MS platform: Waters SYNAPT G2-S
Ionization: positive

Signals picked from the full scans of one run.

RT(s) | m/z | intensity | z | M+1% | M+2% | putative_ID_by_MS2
115 | 192.102 | 4.7e3 | - | - | - |
115 | 165.055 | 4.5e3 | - | - | - |
115 | 254.102 | 3.9e3 | - | - | - |
115 | 274.093 | 3.5e3 | - | - | - |
115 | 184.097 | 3.3e3 | - | - | - |
115 | 160.076 | 2.7e3 | - | - | - |
115 | 299.109 | 2.7e3 | - | - | - |
119 | 275.110 | 3.0e5 | - | - | - |
119 | 247.129 | 1.7e5 | - | - | - |
119 | 188.071 | 1.2e5 | - | - | - |
119 | 201.124 | 8.2e4 | - | - | - |
119 | 146.061 | 6.5e4 | - | - | - |
119 | 181.072 | 5.0e4 | - | - | - |
119 | 399.126 | 2.5e4 | 1 | 18 | - |
119 | 360.201 | 2.2e4 | - | - | - |
119 | 205.097 | 2.0e4 | - | - | - |
119 | 118.066 | 1.8e4 | - | - | - |
119 | 144.081 | 1.8e4 | - | - | - |
119 | 195.113 | 1.7e4 | - | - | - |
119 | 229.118 | 1.3e4 | - | - | - |
119 | 286.139 | 1.2e4 | - | - | - |
119 | 130.050 | 1.2e4 | - | - | - |
119 | 283.128 | 9.8e3 | - | - | - |
119 | 245.099 | 9.7e3 | - | - | - |
119 | 344.207 | 9.3e3 | - | - | - |
119 | 326.132 | 8.9e3 | - | - | - |
119 | 269.111 | 8.4e3 | - | - | - |
119 | 381.079 | 6.8e3 | - | - | - |
119 | 172.097 | 6.5e3 | - | - | - |
119 | 156.077 | 5.7e3 | - | - | - |
119 | 116.071 | 5.3e3 | - | - | - |
119 | 143.072 | 5.3e3 | - | - | - |
119 | 110.072 | 5.3e3 | - | - | - |
119 | 387.162 | 5.3e3 | - | - | - |
119 | 155.070 | 4.0e3 | - | - | - |
119 | 132.081 | 4.0e3 | - | - | - |
119 | 142.066 | 3.8e3 | - | - | - |
119 | 238.107 | 3.8e3 | - | - | - |
119 | 154.086 | 3.7e3 | - | - | - |
119 | 211.108 | 3.6e3 | - | - | - |
119 | 128.071 | 3.2e3 | - | - | - |
119 | 198.113 | 3.0e3 | - | - | - |
119 | 189.124 | 3.0e3 | - | - | - |
122 | 319.136 | 2.1e5 | - | - | - |
122 | 211.058 | 1.7e5 | - | - | - |
122 | 316.175 | 1.5e5 | - | - | - |
122 | 151.040 | 5.9e4 | - | - | - |
122 | 162.056 | 4.9e4 | 1 | 8 | - |
122 | 385.146 | 3.5e4 | 1 | 18 | - |
122 | 309.141 | 1.2e4 | - | - | - |
122 | 281.149 | 7.5e3 | - | - | - |
122 | 255.084 | 7.5e3 | - | - | - |
122 | 123.045 | 7.2e3 | - | - | - |
122 | 194.080 | 6.5e3 | - | - | - |
122 | 325.126 | 6.4e3 | - | - | - |
122 | 210.113 | 4.4e3 | - | - | - |
122 | 338.134 | 3.9e3 | - | - | - |
122 | 215.090 | 3.5e3 | - | - | - |
122 | 257.099 | 3.2e3 | - | - | - |
122 | 212.091 | 3.0e3 | - | - | - |
122 | 259.115 | 2.7e3 | - | - | - |
122 | 359.132 | 2.6e3 | - | - | - |
122 | 115.054 | 2.4e3 | - | - | - |
127 | 333.116 | 4.4e5 | - | - | - |
127 | 288.180 | 6.5e4 | - | - | - |
127 | 317.121 | 5.7e4 | - | - | - |
127 | 153.055 | 2.5e4 | - | - | - |
127 | 295.128 | 1.3e4 | - | - | - |
127 | 125.060 | 1.2e4 | - | - | - |
127 | 350.087 | 8.7e3 | - | - | - |
127 | 195.064 | 8.1e3 | - | - | - |
127 | 425.141 | 5.4e3 | 1 | 23 | - |
127 | 134.097 | 5.4e3 | - | - | - |
127 | 427.156 | 5.1e3 | 1 | 19 | - |
127 | 241.105 | 4.8e3 | - | - | - |
127 | 199.095 | 4.5e3 | - | - | - |
127 | 138.092 | 4.3e3 | - | - | - |
127 | 209.116 | 4.2e3 | - | - | - |
127 | 252.086 | 3.4e3 | - | - | - |
127 | 191.107 | 3.3e3 | - | - | - |
127 | 208.097 | 3.3e3 | - | - | - |
127 | 205.086 | 3.1e3 | - | - | - |
127 | 117.071 | 2.9e3 | - | - | - |
131 | 363.162 | 2.3e5 | - | - | - |
131 | 177.055 | 1.1e4 | - | - | - |
131 | 197.129 | 1.1e4 | - | - | - |
131 | 147.065 | 9.2e3 | - | - | - |
131 | 341.180 | 8.3e3 | - | - | - |
131 | 365.169 | 7.0e3 | - | - | - |
131 | 149.060 | 3.2e3 | - | - | - |
131 | 147.044 | 3.1e3 | - | - | - |
131 | 290.196 | 2.6e3 | - | - | - |
136 | 407.188 | 1.2e6 | - | - | - |
136 | 437.141 | 7.8e4 | - | - | - |
136 | 395.095 | 7.6e4 | - | - | - |
136 | 330.191 | 4.7e4 | - | - | - |
136 | 219.064 | 2.8e4 | - | - | - |
136 | 134.061 | 2.5e4 | - | - | - |
136 | 383.131 | 1.5e4 | 1 | 18 | - |
136 | 137.060 | 1.3e4 | - | - | - |
136 | 103.039 | 1.1e4 | - | - | - |
136 | 316.211 | 9.8e3 | - | - | - |
136 | 179.070 | 9.4e3 | - | - | - |
136 | 427.194 | 8.2e3 | - | - | - |
136 | 133.086 | 8.0e3 | - | - | - |
136 | 133.102 | 7.6e3 | - | - | - |
136 | 235.118 | 7.4e3 | - | - | - |
136 | 191.092 | 6.5e3 | - | - | - |
136 | 443.150 | 6.4e3 | - | - | - |
136 | 177.113 | 5.5e3 | - | - | - |
136 | 161.096 | 4.7e3 | - | - | - |
136 | 180.066 | 4.7e3 | - | - | - |
136 | 225.072 | 4.7e3 | - | - | - |
136 | 323.170 | 4.6e3 | - | - | - |
136 | 381.114 | 4.5e3 | - | - | - |
136 | 429.171 | 4.0e3 | - | - | - |
136 | 119.086 | 3.6e3 | - | - | - |
136 | 163.076 | 3.6e3 | - | - | - |
136 | 231.062 | 3.4e3 | - | - | - |
136 | 181.086 | 3.1e3 | - | - | - |
136 | 259.100 | 2.6e3 | - | - | - |
136 | 189.091 | 2.6e3 | - | - | - |
136 | 105.070 | 2.6e3 | - | - | - |
139 | 130.051 | 1.9e6 | - | - | - |
139 | 287.100 | 1.6e6 | - | - | - | C13H16N2NaO4+
139 | 265.117 | 1.2e6 | - | - | - | C13H16N2O4 [M+H]+
139 | 248.092 | 3.5e5 | - | - | - |
139 | 136.076 | 2.7e5 | - | - | - |
139 | 129.066 | 2.5e5 | - | - | - |
139 | 247.108 | 2.0e5 | - | - | - |
139 | 147.077 | 1.3e5 | - | - | - |
139 | 267.122 | 1.6e4 | 1 | 9 | - |
139 | 340.175 | 9.1e3 | - | - | - |
139 | 300.180 | 6.0e3 | - | - | - |
139 | 174.055 | 2.5e3 | - | - | - |
144 | 467.189 | 7.8e4 | - | - | - |
144 | 243.134 | 4.8e4 | - | - | - |
144 | 118.066 | 3.8e4 | 1 | 9 | - |
144 | 105.034 | 2.4e4 | - | - | - |
144 | 196.094 | 1.3e4 | - | - | - |
144 | 397.110 | 4.9e3 | - | - | - |
144 | 309.082 | 2.9e3 | - | - | - |
144 | 185.023 | 2.8e3 | - | - | - |
144 | 301.116 | 2.4e3 | - | - | - |
148 | 349.175 | 2.3e5 | 1 | 17 | 3 | C18H25N2O5+
148 | 138.092 | 3.9e4 | - | - | - |
148 | 206.118 | 1.9e4 | - | - | - |
148 | 303.170 | 1.3e4 | - | - | - |
148 | 285.130 | 9.9e3 | - | - | - |
148 | 371.157 | 9.0e3 | - | - | - |
148 | 342.190 | 9.0e3 | - | - | - |
148 | 229.104 | 8.9e3 | - | - | - |
148 | 326.196 | 7.0e3 | - | - | - |
148 | 183.102 | 5.9e3 | - | - | - |
148 | 165.091 | 4.7e3 | - | - | - |
148 | 425.177 | 4.7e3 | - | - | - |
148 | 309.131 | 3.9e3 | - | - | - |
148 | 137.097 | 3.8e3 | - | - | - |
148 | 179.107 | 2.9e3 | - | - | - |
148 | 157.104 | 2.6e3 | - | - | - |
151 | 283.115 | 4.5e4 | - | - | - |
151 | 237.074 | 1.2e4 | - | - | - |
151 | 294.169 | 7.4e3 | 1 | 34 | - |
151 | 441.172 | 2.5e3 | - | - | - |
156 | 225.110 | 7.7e4 | - | - | - |
156 | 146.060 | 5.2e4 | - | - | - |
156 | 302.196 | 4.7e4 | 1 | 18 | - |
156 | 239.089 | 2.8e4 | - | - | - |
156 | 367.135 | 8.1e3 | - | - | - |
156 | 149.097 | 5.0e3 | - | - | - |
156 | 247.093 | 3.7e3 | - | - | - |
156 | 365.120 | 3.5e3 | - | - | - |
156 | 167.107 | 3.2e3 | - | - | - |
160 | 369.151 | 2.0e5 | 1 | 14 | - |
160 | 135.044 | 2.9e4 | - | - | - |
160 | 193.121 | 8.6e3 | - | - | - |
160 | 260.185 | 7.0e3 | - | - | - |
160 | 135.118 | 6.5e3 | - | - | - |
160 | 269.136 | 5.5e3 | - | - | - |
160 | 311.146 | 3.7e3 | - | - | - |
160 | 107.086 | 3.2e3 | - | - | - |
165 | 328.211 | 1.7e4 | 1 | 21 | - |
165 | 163.007 | 6.0e3 | - | - | - |
165 | 387.126 | 5.2e3 | - | - | - |
168 | 374.084 | 7.6e4 | 1 | 16 | - |
168 | 130.066 | 5.8e4 | - | - | - |
168 | 199.021 | 3.4e4 | - | - | - |
168 | 235.169 | 2.8e4 | - | - | - |
168 | 177.128 | 9.7e3 | - | - | - |
168 | 451.193 | 9.1e3 | 1 | 26 | - |
168 | 429.211 | 6.4e3 | - | - | - |
168 | 105.034 | 4.7e3 | - | - | - |
168 | 133.066 | 3.8e3 | - | - | - |
168 | 304.212 | 3.1e3 | - | - | - |
168 | 253.179 | 3.1e3 | - | - | - |
173 | 267.120 | 1.3e4 | - | - | - |
173 | 239.125 | 6.4e3 | - | - | - |
173 | 249.110 | 4.6e3 | - | - | - |
173 | 167.070 | 2.8e3 | - | - | - |
173 | 230.079 | 2.5e3 | - | - | - |
